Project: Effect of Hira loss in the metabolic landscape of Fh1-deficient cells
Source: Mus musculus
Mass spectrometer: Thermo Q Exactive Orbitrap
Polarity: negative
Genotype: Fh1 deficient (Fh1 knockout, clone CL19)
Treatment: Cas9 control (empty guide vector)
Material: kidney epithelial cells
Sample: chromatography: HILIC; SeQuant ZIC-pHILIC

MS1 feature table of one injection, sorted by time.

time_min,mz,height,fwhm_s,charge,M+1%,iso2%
2.86,103.999,8.8e5,21,-,-,-
2.86,164.987,1.2e5,7,-,-,-
2.88,392.070,8.8e5,10,1,13,6
2.88,179.035,6.9e5,8,1,10,-
2.88,347.147,6.2e5,10,1,16,-
2.88,111.020,4.8e5,7,-,-,-
2.88,298.030,4.8e5,10,-,-,-
2.88,300.028,3.9e5,12,-,-,-
2.88,88.040,2.8e5,7,-,-,-
2.88,400.055,2.2e5,10,-,-,-
2.88,429.192,1.8e5,9,-,-,-
2.88,146.083,1.7e5,9,-,-,-
2.88,358.119,1.2e5,8,-,-,-
2.88,456.237,1.1e5,10,-,-,-
2.88,318.029,1.1e5,8,-,-,-
2.88,321.081,1.1e5,7,-,-,-
2.88,254.081,8.9e4,10,-,-,-
2.88,470.047,7.3e4,8,-,-,-
2.88,399.059,7.1e4,8,-,-,-
2.90,322.078,3.6e5,9,-,-,-
2.90,107.050,1.8e5,13,-,-,-
2.90,132.013,1.6e5,8,-,-,-
2.90,445.202,1.3e5,8,-,-,-
2.90,125.900,1.0e5,7,-,-,-
2.90,219.102,9.8e4,8,-,-,-
2.90,356.103,9.2e4,13,-,-,-
2.90,219.187,8.3e4,15,-,-,-
2.92,106.041,1.7e5,8,-,-,-
2.92,457.221,1.1e5,10,-,-,-
2.94,103.999,9.5e5,16,-,-,-
2.96,277.018,1.1e5,5,-,-,-
2.98,130.051,6.1e5,9,-,-,-
2.98,155.002,1.9e5,11,-,-,-
2.98,170.046,6.8e4,42,-,-,-
3.00,110.976,6.9e5,5,-,-,-
3.00,144.030,2.5e5,9,-,-,-
3.00,175.062,1.2e5,33,-,-,-
3.02,180.042,2.0e5,8,-,-,-
3.02,80.917,1.8e5,12,-,-,-
3.04,180.034,1.1e5,13,-,-,-
3.04,125.900,1.1e5,12,-,-,-
3.06,129.039,9.4e5,15,1,3,-
3.07,264.743,1.7e5,69,-,-,-
3.07,196.073,1.2e5,9,-,-,-
3.07,140.036,7.4e4,45,-,-,-
3.09,144.067,1.7e5,11,-,-,-
3.09,364.039,1.6e5,9,-,-,-
3.09,203.104,1.5e5,12,-,-,-
3.09,148.008,9.7e4,7,-,-,-
3.09,167.054,9.0e4,19,-,-,-
3.09,219.187,8.8e4,15,-,-,-
3.09,412.075,7.2e4,21,-,-,-
3.11,146.046,7.9e5,9,1,5,-
3.11,73.029,5.2e5,149,-,-,-
3.11,216.088,1.7e5,20,-,-,-
3.11,176.844,1.1e5,19,-,-,-
3.11,339.984,8.2e4,8,-,-,-
3.13,79.956,9.4e4,34,-,-,-
3.13,128.072,7.1e4,58,-,-,-
3.19,270.739,1.5e5,35,-,-,-
3.19,125.900,1.4e5,8,-,-,-
3.19,355.099,1.1e5,47,-,-,-
3.19,194.046,8.5e4,9,-,-,-
3.19,421.170,6.6e4,38,-,-,-
3.21,187.049,1.8e5,7,-,-,-
3.21,232.925,1.3e5,63,-,-,-
3.23,219.165,7.8e4,7,-,-,-
3.23,128.042,6.6e4,13,-,-,-
3.25,112.052,7.6e5,7,-,-,-
3.25,84.951,3.3e5,7,-,-,-
3.27,82.954,8.9e5,7,-,-,-
3.27,196.029,2.3e5,9,-,-,-
3.27,150.017,1.4e5,27,-,-,-
3.27,256.920,1.3e5,7,-,-,-
3.27,199.073,7.2e4,13,-,-,-
3.27,334.898,6.6e4,5,-,-,-
3.29,128.040,1.5e5,28,-,-,-
3.29,167.054,9.9e4,12,-,-,-
3.31,181.051,7.3e5,10,1,12,-
3.31,279.061,1.5e5,28,-,-,-
3.33,73.029,4.4e5,43,-,-,-
3.33,125.900,1.3e5,22,-,-,-
3.33,219.187,7.6e4,9,-,-,-
3.35,147.045,1.5e5,6,-,-,-
3.35,114.024,1.2e5,8,-,-,-
3.37,89.028,5.6e5,9,1,10,109
3.37,192.998,3.7e5,12,-,-,-
3.37,180.840,6.7e4,6,-,-,-
3.38,139.023,8.6e4,39,-,-,-
3.38,269.067,6.9e4,8,-,-,-
3.40,87.009,5.7e5,17,-,-,-
3.40,269.980,3.2e5,10,-,-,-
3.40,217.053,1.6e5,9,-,-,-
3.40,303.998,1.6e5,45,-,-,-
3.40,308.058,1.3e5,30,-,-,-
3.40,192.002,1.1e5,10,-,-,-
3.40,167.054,1.0e5,8,-,-,-
3.40,365.968,7.3e4,12,-,-,-
3.42,221.013,8.4e5,8,-,-,-
3.42,115.021,5.7e5,10,-,-,-
3.42,194.906,3.5e5,65,-,-,-
3.42,366.964,2.6e5,10,-,-,-
3.42,254.883,2.5e5,43,-,-,-
3.42,348.954,2.5e5,9,-,-,-
3.42,303.001,2.1e5,45,-,-,-
3.42,224.791,2.0e5,57,-,-,-
3.42,128.040,1.8e5,40,-,-,-
3.42,322.041,1.0e5,8,-,-,-
3.42,272.973,1.0e5,7,-,-,-
3.42,158.054,8.2e4,22,-,-,-
3.44,89.028,7.9e5,7,-,-,-
3.44,84.009,3.8e5,58,-,-,-
3.44,287.990,3.1e5,10,-,-,-
3.44,271.975,2.0e5,10,-,-,-
3.44,211.009,1.8e5,12,-,-,-
3.44,289.986,1.3e5,10,-,-,-
3.44,223.134,1.2e5,231,-,-,-
3.44,479.222,1.2e5,6,-,-,-
3.44,128.029,1.2e5,27,-,-,-
3.44,89.034,1.1e5,5,-,-,-
3.44,178.843,9.0e4,12,-,-,-
3.44,88.049,8.2e4,10,-,-,-
3.44,192.067,7.0e4,10,-,-,-
3.46,135.066,2.9e5,5,-,-,-
3.46,343.064,2.6e5,24,-,-,-
3.46,375.160,2.6e5,13,1,15,-
3.46,252.885,2.4e5,45,-,-,-
3.46,187.073,1.9e5,47,-,-,-
3.46,128.041,1.8e5,12,-,-,-
3.46,315.097,1.7e5,15,-,-,-
3.46,133.032,1.7e5,12,-,-,-
3.46,416.015,1.6e5,9,-,-,-
3.46,165.069,1.3e5,8,-,-,-
3.46,235.073,1.3e5,10,-,-,-
3.46,325.157,1.2e5,14,-,-,-
3.46,411.090,9.2e4,19,-,-,-
3.46,329.125,8.6e4,13,-,-,-
3.46,290.984,7.3e4,13,-,-,-
3.46,140.987,6.9e4,22,-,-,-
3.48,233.084,2.5e5,8,-,-,-
3.48,222.792,2.1e5,55,-,-,-
3.48,351.134,2.0e5,12,-,-,-
3.48,342.135,1.9e5,14,-,-,-
3.48,222.045,1.8e5,12,-,-,-
3.48,208.935,1.2e5,8,-,-,-
3.48,312.973,1.2e5,28,-,-,-
3.48,408.142,1.2e5,6,-,-,-
3.48,322.989,9.6e4,6,-,-,-
3.48,260.130,9.2e4,9,-,-,-
3.48,419.012,9.2e4,26,-,-,-
3.48,115.921,8.5e4,8,-,-,-
3.48,382.207,8.4e4,17,-,-,-
3.48,449.179,7.8e4,9,-,-,-
3.48,198.077,6.9e4,17,-,-,-
3.48,174.049,6.9e4,14,-,-,-
3.48,330.172,6.9e4,9,-,-,-
3.48,336.147,6.9e4,6,-,-,-
3.50,147.045,7.7e5,9,1,13,-
3.50,164.078,1.8e5,7,-,-,-
3.50,125.900,1.4e5,13,-,-,-
3.50,189.058,1.3e5,7,-,-,-
3.50,353.116,1.2e5,6,-,-,-
3.50,141.003,1.0e5,21,-,-,-
3.50,204.065,8.6e4,9,-,-,-
3.50,418.188,8.6e4,12,-,-,-
3.50,141.056,7.4e4,17,-,-,-
3.52,240.088,2.5e5,22,-,-,-
3.52,80.917,2.2e5,40,-,-,-
3.52,164.066,2.1e5,5,-,-,-
3.52,243.063,1.1e5,10,-,-,-
3.52,244.119,1.0e5,17,-,-,-
3.52,261.114,9.3e4,19,-,-,-
3.52,204.088,9.3e4,12,-,-,-
3.52,164.083,9.1e4,35,-,-,-
3.52,164.062,9.0e4,10,-,-,-
3.52,166.041,8.4e4,22,-,-,-
3.52,255.088,8.3e4,16,-,-,-
3.52,189.077,8.3e4,19,-,-,-
3.52,300.146,8.1e4,6,-,-,-
3.52,132.868,8.1e4,15,-,-,-
3.52,173.093,7.9e4,6,-,-,-
3.52,140.920,7.3e4,22,-,-,-
3.52,203.068,6.9e4,22,-,-,-
3.52,277.109,6.6e4,13,-,-,-
3.54,306.059,2.3e5,9,-,-,-
3.54,372.106,2.2e5,9,-,-,-
3.54,282.099,2.1e5,21,-,-,-
3.54,239.041,2.0e5,10,-,-,-
3.54,229.083,1.3e5,12,-,-,-
3.54,167.054,1.0e5,41,-,-,-
3.54,142.917,8.3e4,65,-,-,-
3.54,463.128,7.2e4,6,-,-,-
3.54,185.065,7.1e4,13,-,-,-
3.54,202.073,6.6e4,12,-,-,-
3.56,128.030,1.6e5,9,-,-,-
3.56,220.793,1.4e5,57,-,-,-
3.56,140.011,9.2e4,13,-,-,-
3.56,166.045,7.3e4,28,-,-,-
3.56,178.072,6.7e4,17,-,-,-
3.58,91.040,5.3e5,20,-,-,-
